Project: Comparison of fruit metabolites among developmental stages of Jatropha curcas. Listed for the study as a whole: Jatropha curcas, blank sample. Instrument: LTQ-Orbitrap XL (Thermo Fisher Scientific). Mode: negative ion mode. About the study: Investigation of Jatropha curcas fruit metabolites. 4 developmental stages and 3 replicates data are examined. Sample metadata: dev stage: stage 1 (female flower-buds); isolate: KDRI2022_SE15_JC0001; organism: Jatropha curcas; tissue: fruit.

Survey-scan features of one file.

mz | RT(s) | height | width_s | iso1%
1238.352 | 932 | 1.7e5 | 7 | 47
259.046 | 932 | 1.7e5 | 12 | -
1106.309 | 933 | 8.0e5 | 8 | 55
867.230 | 933 | 7.9e5 | 8 | 38
248.056 | 933 | 6.9e5 | 12 | -
1086.313 | 933 | 4.1e5 | 10 | 46
1200.194 | 933 | 2.9e5 | 12 | 59
188.035 | 933 | 2.3e5 | 10 | -
619.187 | 933 | 2.1e5 | 8 | -
1168.166 | 933 | 1.7e5 | 15 | 66
1171.823 | 933 | 1.6e5 | 7 | -
856.250 | 933 | 1.5e5 | 8 | -
431.093 | 935 | 6.9e5 | 12 | 17
533.150 | 935 | 6.2e5 | 8 | 24
458.093 | 935 | 3.9e5 | 13 | -
478.128 | 935 | 3.1e5 | 19 | 24
466.065 | 935 | 1.9e5 | 15 | -
592.061 | 935 | 1.7e5 | 13 | 30
743.202 | 937 | 7.5e5 | 10 | 39
466.074 | 937 | 1.5e5 | 15 | 27
813.077 | 938 | 3.6e5 | 12 | 48
465.103 | 938 | 3.5e5 | 9 | 20
301.056 | 938 | 2.4e5 | 7 | -
885.243 | 940 | 3.6e5 | 9 | 43
169.014 | 940 | 3.0e5 | 12 | -
698.192 | 940 | 2.9e5 | 9 | -
479.082 | 940 | 2.1e5 | 9 | -
519.053 | 940 | 2.1e5 | 9 | -
832.186 | 940 | 1.4e5 | 7 | 35
391.087 | 940 | 1.3e5 | 7 | -
329.087 | 942 | 8.1e5 | 7 | 14
576.156 | 942 | 6.0e5 | 11 | 24
541.082 | 942 | 3.2e5 | 11 | 23
530.150 | 942 | 2.3e5 | 11 | 23
222.063 | 942 | 1.9e5 | 5 | -
167.035 | 942 | 1.9e5 | 9 | -
161.082 | 942 | 1.8e5 | 9 | -
678.195 | 942 | 1.8e5 | 7 | -
536.103 | 942 | 1.5e5 | 9 | -
359.098 | 944 | 1.0e6 | 7 | -
